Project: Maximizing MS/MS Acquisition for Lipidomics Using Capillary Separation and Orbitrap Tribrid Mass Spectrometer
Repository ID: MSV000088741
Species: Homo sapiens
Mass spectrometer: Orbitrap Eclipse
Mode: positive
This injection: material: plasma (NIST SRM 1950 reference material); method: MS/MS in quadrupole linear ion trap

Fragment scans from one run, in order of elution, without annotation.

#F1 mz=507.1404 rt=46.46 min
# mass,rel_int
89.0551,52
104.0450,45
123.0030,552
124.0411,98
142.0670,67
227.8981,44
239.0620,56
266.7621,44
336.3671,43
353.4380,301
353.9280,248
381.7570,999
396.0771,107
421.7720,78
423.0240,41
423.8381,154
448.1290,96
449.4600,49
465.8371,146
479.7360,45
490.3580,45

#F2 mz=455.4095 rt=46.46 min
# mass,rel_int
57.0450,184
71.1050,105
102.0770,307
111.0121,95
121.0560,80
125.0810,94
143.1121,82
149.0791,208
167.1101,129
211.2560,115
213.0950,193
231.1870,999
284.1641,88
284.8600,109
312.2140,84
355.6930,265
356.2390,178
356.7401,138
357.9540,222
371.9690,71
372.4410,76
385.6670,190
386.1740,66
399.7490,77
401.8720,71
427.2990,122
437.3670,270
438.1731,68

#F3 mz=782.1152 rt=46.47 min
# mass,rel_int
88.0760,157
184.1360,999
510.9590,48
552.9880,132
585.0770,55

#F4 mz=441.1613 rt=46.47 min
# mass,rel_int
95.1310,49
99.0530,999
102.0621,95
158.8590,46
352.1590,383
354.8060,53
357.0240,111
370.7930,135
381.4550,67
385.1420,68

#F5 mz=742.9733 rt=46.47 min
# mass,rel_int
97.1230,72
110.9041,50
184.0340,222
326.1660,68
395.9180,96
399.0990,62
410.6500,65
411.7550,335
424.8260,53
426.5101,147
426.9211,86
427.7660,52
453.8670,256
467.7071,73
468.7711,286
495.0310,122
495.8840,389
509.8150,108
510.4041,207
510.8840,528
524.8571,60
536.8301,121
537.8700,999
577.8771,172
579.6951,56
619.7900,621
620.1820,106
676.3621,92

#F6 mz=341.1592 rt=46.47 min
# mass,rel_int
54.9450,109
56.9281,180
71.0581,65
72.9980,928
74.9930,66
80.9901,65
83.0760,54
91.0040,999
95.0990,62
97.0641,50
99.0680,827
109.0990,68
123.0530,56
281.1840,40
285.1560,45
323.3651,47
325.0530,381

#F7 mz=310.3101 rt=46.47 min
# mass,rel_int
56.9491,226
58.9761,575
59.9240,144
69.0771,202
81.0560,141
84.0250,47
88.0211,66
92.9851,61
97.0071,161
101.0520,999
109.0170,102
111.0610,61
114.0921,88
123.0130,138
123.8911,54
131.0881,68
135.0710,87
149.1140,96
163.1430,106
165.8570,44
180.8290,71
203.2150,65
233.1060,45
250.1310,122
265.2640,201
275.3090,59
292.1701,59
293.0640,105

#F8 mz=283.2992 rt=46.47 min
# mass,rel_int
54.9761,110
88.0851,382
142.1340,999

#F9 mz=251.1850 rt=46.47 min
# mass,rel_int
56.9770,588
58.9250,999
59.9511,225
84.9091,102
94.9730,69
96.0981,150
99.0721,161
101.0220,501
102.0291,340
121.1160,171
139.9961,82
149.0780,174
150.0520,294
151.9870,96
153.9640,123
173.0581,77
178.9120,77
187.9630,89
191.0911,106
192.2131,135
196.1040,385
206.2410,111
209.2610,117
219.0810,119
224.2341,344
234.0450,454
234.9490,506
235.2620,499

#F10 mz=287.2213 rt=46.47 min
# mass,rel_int
55.0051,155
56.9750,248
63.0191,128
68.9641,659
71.0680,130
72.9650,127
81.0201,239
83.0020,139
95.1001,202
97.0170,118
99.0250,999
107.0610,138
111.0421,682
117.1481,124
118.9791,110
121.1180,120
133.1350,150
143.0630,120
147.1260,188
149.1121,176
160.8670,230
163.0011,176
172.8950,122
175.1110,144
189.0970,150
227.0311,179
269.1901,195
270.8780,191

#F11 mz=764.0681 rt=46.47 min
# mass,rel_int
102.1151,999
103.0830,61
110.0261,47
402.0790,43
429.7551,41
437.4200,48
459.7270,44
469.8091,75
496.8800,67
511.7760,50
516.4990,52
526.2230,45
538.8990,72
544.9731,75
585.0670,41
620.7250,279
630.2580,50
652.0400,44
712.5860,47
717.2010,61

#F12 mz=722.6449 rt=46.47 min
# mass,rel_int
73.9510,999
84.9171,41
88.0630,57
102.0690,70
146.8731,85
161.0490,53
183.9870,95
313.3400,42
385.2010,47
401.4020,47
419.2851,66
495.5300,51
575.6820,44
598.3970,157
598.7000,83
607.4280,87
623.6291,49

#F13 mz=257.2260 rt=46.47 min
# mass,rel_int
54.8960,291
56.9590,999
69.0291,342
71.0561,369
80.9791,190
83.1030,297
85.0471,243
89.0510,182
95.0081,350
97.0451,229
107.0970,357
109.0860,542
121.1021,340
123.1380,212
133.0320,217
142.1810,283
145.1930,321
147.1110,397
149.1111,241
158.9060,210
161.0291,273
183.1920,189
187.2030,183
197.1410,192
199.0090,208
201.1170,347
211.1351,203
229.1101,195

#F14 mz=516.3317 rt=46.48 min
# mass,rel_int
72.8990,129
81.0350,82
88.0440,197
91.1260,45
102.1220,999
103.1320,199
120.1351,122
123.1060,48
149.1211,49
167.0480,46
186.9730,49
221.0411,244
224.8110,75
225.1370,148
239.0430,449
265.1790,50
284.8141,96
294.9131,59
317.7151,106
327.8501,72
328.3110,112
355.3930,50
356.2841,72
384.9180,50
408.7480,109
449.4221,51
463.7960,59
485.1570,50

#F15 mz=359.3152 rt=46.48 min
# mass,rel_int
95.0780,45
99.0741,999
100.0090,341
226.0650,41
270.0600,141

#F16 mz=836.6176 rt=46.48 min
# mass,rel_int
184.0060,999
184.9960,103
566.5980,54
578.6151,43
654.6581,190
778.7330,128

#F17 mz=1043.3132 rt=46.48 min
# mass,rel_int
356.8741,312
384.3720,209
384.8290,719
399.7420,349
400.9961,107
426.8521,559
427.3090,116
441.6900,341
468.8690,994
483.0140,104
483.8840,202
484.8681,195
499.8170,174
509.9521,116
510.8741,393
518.7560,117
520.8441,169
524.8580,168
525.9551,428
526.2790,114
551.1031,112
552.9850,999
553.5070,221
582.8920,95
585.0560,533
612.0201,91
699.2271,175
808.8181,121

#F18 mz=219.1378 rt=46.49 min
# mass,rel_int
54.8970,194
55.9640,43
59.0010,51
72.9640,49
82.9761,137
83.9470,107
88.1020,54
89.0241,86
90.0181,56
100.1120,999
101.0560,145
102.0880,48
105.0421,48
111.0250,324
112.0581,457
113.9920,44
126.9960,44
129.1050,84
129.9870,74
137.1141,66
154.9550,80
156.0100,480
160.0990,62
165.0880,53
172.8961,49
174.0530,335
200.2241,65
202.9630,89

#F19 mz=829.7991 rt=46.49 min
# mass,rel_int
95.1150,50
111.0821,44
121.0861,45
184.0790,187
225.2320,52
523.4720,283
570.5690,999
646.5861,118

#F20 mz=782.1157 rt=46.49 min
# mass,rel_int
88.1060,184
184.0871,999
185.0161,159
554.0050,81
585.9150,47

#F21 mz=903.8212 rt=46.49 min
# mass,rel_int
81.0350,45
82.9820,63
97.0740,63
102.0850,63
184.0430,61
265.1590,65
266.1370,43
601.4160,46
602.3470,47
602.6801,57
603.5650,534
604.5320,999
605.5070,123
606.3110,44
606.7711,91

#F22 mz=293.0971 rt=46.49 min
# mass,rel_int
56.9130,148
68.9771,49
100.9960,967
104.9000,47
107.0720,50
109.1211,60
111.1460,58
120.9641,44
122.9421,999
135.0931,69
147.0110,41
148.8701,271
152.9760,42
163.1041,41
187.0760,44
191.1401,58
193.0491,45
197.1090,119
208.9991,91
233.2271,42
236.9470,42
251.0801,57
275.2720,70

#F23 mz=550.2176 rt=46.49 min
# mass,rel_int
221.0750,51
222.1200,49
223.0061,48
225.8960,41
239.0511,47
240.1360,53
241.0850,53
242.0470,42
356.6990,359
384.7430,999
426.8860,711
468.8430,380
510.8611,231

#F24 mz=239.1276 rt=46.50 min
# mass,rel_int
45.0160,73
57.0430,330
58.9890,114
67.0231,82
69.0190,150
71.0850,124
72.9430,250
89.0611,458
91.0430,943
95.0680,344
97.1170,159
102.1230,262
105.0340,702
109.0880,178
119.1191,74
122.9800,232
133.1540,185
137.0870,130
139.1261,75
149.1081,97
160.9180,150
162.8781,89
165.0300,103
167.0200,93
179.0860,74
183.0950,104
193.1931,112
221.0100,999

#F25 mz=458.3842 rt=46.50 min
# mass,rel_int
81.1140,57
83.0650,68
85.0140,57
88.1011,999
97.0850,60
103.1390,103
109.0201,160
123.0820,78
127.0550,711
153.0020,80
165.1001,57
180.9360,356
184.9561,110
199.1421,75
203.0530,233
223.0600,79
266.9561,89
277.0670,73
284.7701,61
286.1450,98
307.9920,119
308.3550,394
327.3470,59
329.0040,60
357.3130,61
359.3230,116
369.0261,62
398.4110,114

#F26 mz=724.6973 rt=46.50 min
# mass,rel_int
73.9541,999
88.0770,550
100.1101,100
102.0791,462
108.9280,87
146.9221,245
189.0660,127
202.0060,122
229.2060,127
273.0500,134
313.2740,137
334.9320,115
338.7100,171
346.3361,200
361.1920,296
364.8130,105
366.8511,117
369.1920,506
383.4160,94
385.7590,100
448.6730,133
581.2060,84
616.5861,116
618.0860,212
618.9110,85
653.6851,154
692.5330,86
707.4570,104

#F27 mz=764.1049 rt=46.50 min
# mass,rel_int
88.0800,999
103.0060,169
184.0910,113
290.8881,74
355.3121,76
378.1290,96
392.1770,155
456.8420,84
484.0100,87
485.1220,82
496.6631,247
512.0050,82
513.0861,77
514.9480,225
526.1760,149
538.9120,86
539.2170,80
539.9731,79
545.2660,98
552.5360,127
562.2790,124
577.8870,93
595.5490,199
611.5430,111
620.8210,240
621.1970,73
623.6570,342
694.0201,163

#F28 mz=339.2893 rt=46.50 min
# mass,rel_int
54.9071,244
56.9271,894
57.9640,192
69.0161,956
70.1011,216
70.9710,417
71.9980,193
80.9910,554
83.0831,881
95.0660,672
96.0510,198
97.0900,999
97.9881,323
100.1181,212
101.0950,316
110.1050,235
111.0930,599
112.1391,260
114.0990,337
121.0290,239
123.0840,361
125.0170,222
135.0750,266
136.0730,191
150.1431,209
283.1471,310
304.2940,551
322.3751,588

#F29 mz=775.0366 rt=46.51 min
# mass,rel_int
102.1360,55
146.9710,55
184.0411,129
299.0361,64
314.2981,999
382.8820,68
383.7771,201
397.7901,61
398.6620,78
399.8371,85
425.9520,216
440.9480,89
467.9770,207
482.7590,88
494.8641,110
508.8770,51
509.8950,280
512.6021,68
513.6691,125
520.8310,52
525.8630,55
541.9110,221
562.9041,97
564.0541,78
577.9640,231
590.9730,67
604.9530,215
714.9890,292

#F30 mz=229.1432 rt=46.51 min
# mass,rel_int
55.0090,214
56.9490,115
68.9121,360
73.0150,53
83.0461,135
85.0641,75
88.0750,128
89.0700,54
95.0051,137
96.9730,42
100.1090,999
104.9950,125
108.0710,106
109.1120,84
114.0630,192
114.9840,158
122.9761,64
133.0390,44
145.0680,48
150.9980,122
159.1281,51
173.0560,53
187.0490,53
211.1720,43

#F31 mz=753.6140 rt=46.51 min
# mass,rel_int
183.9921,999
185.0420,251
185.9740,130
570.6680,61

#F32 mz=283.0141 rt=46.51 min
# mass,rel_int
88.0260,381
142.0280,999

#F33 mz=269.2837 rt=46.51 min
# mass,rel_int
54.9590,273
56.9371,133
69.0610,73
70.9741,48
80.9560,47
83.0870,80
97.1230,59
99.0820,999
124.9990,50

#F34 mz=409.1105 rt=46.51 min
# mass,rel_int
56.9361,125
60.8891,67
69.0780,68
83.0460,103
100.9890,190
111.0371,117
133.1180,75
135.0541,86
202.0931,65
228.9980,999
247.1200,135
251.0221,80
263.9800,91
271.0960,567
276.1290,71
307.1190,92
308.7200,77
317.3190,84
325.1241,114
333.1181,74
348.9750,79
352.9550,149
354.6560,76
356.7570,162
381.0661,80
382.6860,64
391.0840,62
391.4270,157

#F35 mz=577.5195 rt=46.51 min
# mass,rel_int
67.0160,258
69.0110,425
71.0690,526
81.0730,652
83.0640,585
85.0910,344
92.9730,146
95.1180,999
97.0680,607
99.0410,44
102.0700,95
106.9650,111
109.0480,671
111.1330,210
121.0411,262
123.0901,316
135.1400,266
149.1410,206
151.1470,121
153.1761,150
202.0520,42
221.2610,44
239.1760,380
264.9630,92
265.2780,348
341.3011,48
521.1890,41
559.4031,50

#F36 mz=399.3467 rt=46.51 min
# mass,rel_int
57.0121,298
70.9321,106
85.1160,87
88.0680,999
101.1140,137
102.0851,141
111.0190,121
129.0670,112
147.1040,91
151.1050,48
161.1250,51
165.1610,41
197.2500,44
199.9810,87
213.1381,53
221.0560,127
239.1831,70
249.1270,177
267.1210,314
277.1360,250
295.2480,148
311.2050,40
356.7750,228
357.1830,85
358.9040,136
372.7021,419
373.1360,56

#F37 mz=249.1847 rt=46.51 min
# mass,rel_int
54.9901,230
56.9930,999
58.0841,263
58.9820,874
71.0341,361
78.9890,322
80.9270,600
88.0621,194
100.0321,130
101.0650,672
119.1461,318
123.9420,293
135.1620,176
135.9070,157
147.0440,183
157.8900,131
160.9761,467
161.9880,517
164.1070,132
164.9320,136
174.2140,160
176.0330,216
178.1910,131
194.0140,196
204.0140,671
205.9630,139
222.1261,153
232.0930,600

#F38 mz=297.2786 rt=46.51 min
# mass,rel_int
54.9580,405
56.9890,320
58.9631,71
69.0251,139
71.0240,171
72.9250,228
74.9350,92
81.0180,237
83.1180,173
84.9771,68
87.0021,73
91.0330,222
92.9670,95
95.0030,109
97.1121,108
111.0650,98
121.1210,75
123.0810,68
139.0830,78
199.0300,63
225.0560,461
225.8650,87
226.2371,111
227.0291,999
229.0851,108
279.1330,94
280.9320,165
283.1001,191

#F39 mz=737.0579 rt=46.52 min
# mass,rel_int
102.0610,999
182.1050,125
356.8530,441
384.6920,714
385.1041,185
399.7700,374
426.7581,475
427.7210,211
442.0341,301
442.9271,177
468.4980,256
468.8550,509
469.2030,314
484.8681,118
498.0410,127
510.7890,687
511.1140,520
525.8000,570
526.9120,188
553.0100,897
554.1200,178
562.8770,125
574.9100,134
584.9401,469
617.3690,121
619.8361,643
621.9590,134
658.9650,807

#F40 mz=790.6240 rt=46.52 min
# mass,rel_int
142.0510,52
184.0300,999
185.0161,206
185.8940,123
607.9051,51
731.4741,96

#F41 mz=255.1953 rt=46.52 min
# mass,rel_int
56.9981,999
69.0290,759
70.9860,473
83.0820,617
85.0421,401
88.0220,219
93.0901,256
95.0950,375
97.1110,551
98.9550,517
107.0590,276
109.1180,494
111.0220,405
114.0470,500
120.9930,309
122.9791,291
125.0120,286
142.0850,715
157.0040,317
158.9300,319
171.1360,208
173.0300,328
181.0421,263
184.9981,238
195.0490,384
198.9040,438
199.2400,332
212.8940,246

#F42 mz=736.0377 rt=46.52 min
# mass,rel_int
74.0940,292
88.0370,100
102.1060,999
185.8780,89
355.6901,71
357.9060,67
400.7660,75
414.6680,75
426.0611,77
455.8160,64
485.7511,70
509.8721,162
517.4630,72
524.9011,105
525.6281,73
526.6490,73
527.8670,63
550.9140,108
551.4750,86
551.8850,195
570.6960,76
583.6390,123
594.0601,75
620.9080,102
621.6121,77
657.9891,333
676.1721,71
718.4050,101

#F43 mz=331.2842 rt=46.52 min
# mass,rel_int
54.8940,56
56.9960,306
67.0431,67
69.0290,46
71.0411,223
72.9730,98
80.9640,178
83.0671,81
91.0330,110
92.0450,57
95.1001,215
97.1240,82
99.0040,999
108.1190,86
109.0940,91
111.1330,41
117.0431,92
123.0211,47
135.0670,46
149.0770,79
173.1231,51
211.0460,52
223.9981,52
228.9211,205
270.9920,267
288.9780,70
313.1731,163
313.7160,49

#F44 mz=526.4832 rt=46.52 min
# mass,rel_int
70.9480,55
80.9480,32
83.0820,86
89.0591,195
102.1191,298
123.0890,72
133.1310,217
183.9731,93
201.9130,69
257.1880,56
283.2660,33
284.6860,66
325.6871,54
327.0900,145
334.7920,65
356.8560,32
372.7531,86
375.7160,179
376.2930,38
385.2570,41
399.8840,41
401.1910,46
442.8161,38
455.2821,32
456.4030,34
476.1400,185
476.7391,49
526.4761,999

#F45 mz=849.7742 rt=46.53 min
# mass,rel_int
81.0241,110
84.9840,84
93.0871,61
94.9140,94
97.0920,87
102.1021,87
109.1000,137
149.9420,61
184.0350,278
219.1460,79
313.1990,94
369.4290,72
549.4590,661
550.5291,971
551.3251,184
551.7930,63
552.6091,273
553.1830,58
575.4070,549
575.8361,166
576.5710,999
577.5560,470
578.4050,242
578.7791,119
603.5480,62
604.9200,78
605.5060,65
666.8780,70

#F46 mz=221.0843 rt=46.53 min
# mass,rel_int
44.9060,49
73.0311,168
75.0410,68
91.0580,156
93.0450,73
121.1101,56
148.9980,999
177.0341,83
209.0100,66

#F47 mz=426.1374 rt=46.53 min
# mass,rel_int
71.0710,46
86.9750,55
88.0080,146
97.0170,48
99.1181,65
100.0390,57
101.0441,418
111.0540,51
125.1511,56
184.0800,63
210.1820,54
212.8541,71
229.0150,886
233.0020,48
271.0720,339
336.8690,93
349.1171,213
356.1310,999
356.8021,149
357.3050,82
357.8760,56
369.8650,146
380.1970,72
382.9240,72
383.9910,475
391.2961,49
397.9520,48
409.3200,74

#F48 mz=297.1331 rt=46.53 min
# mass,rel_int
56.9751,210
69.0341,123
72.9820,248
75.0331,131
81.0590,179
82.9800,131
84.9770,87
91.0410,227
93.0731,129
97.1250,73
109.1211,63
111.0630,87
121.1061,82
137.0750,45
199.0920,40
209.0110,41
225.0150,347
226.0341,191
227.0370,999
228.8880,93
229.2920,79
279.0570,78
281.0450,128
283.0880,273

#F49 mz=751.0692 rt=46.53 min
# mass,rel_int
88.0220,119
102.1130,139
125.1390,45
184.0011,999
468.8130,57
510.8971,79
553.0110,51
632.8980,129

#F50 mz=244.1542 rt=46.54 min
# mass,rel_int
54.9520,999
56.9690,91
58.0681,42
73.0441,257
95.0900,51
105.0121,51
111.9570,53
135.1100,95
141.0290,43
159.8860,143
162.1200,53
180.0971,48
197.9490,41
215.9330,77
226.1790,58

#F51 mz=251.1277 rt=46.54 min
# mass,rel_int
56.8991,130
58.9671,999
95.1201,85
99.0100,249
105.1350,44
120.0571,77
148.9910,206
152.9520,42
233.1431,109
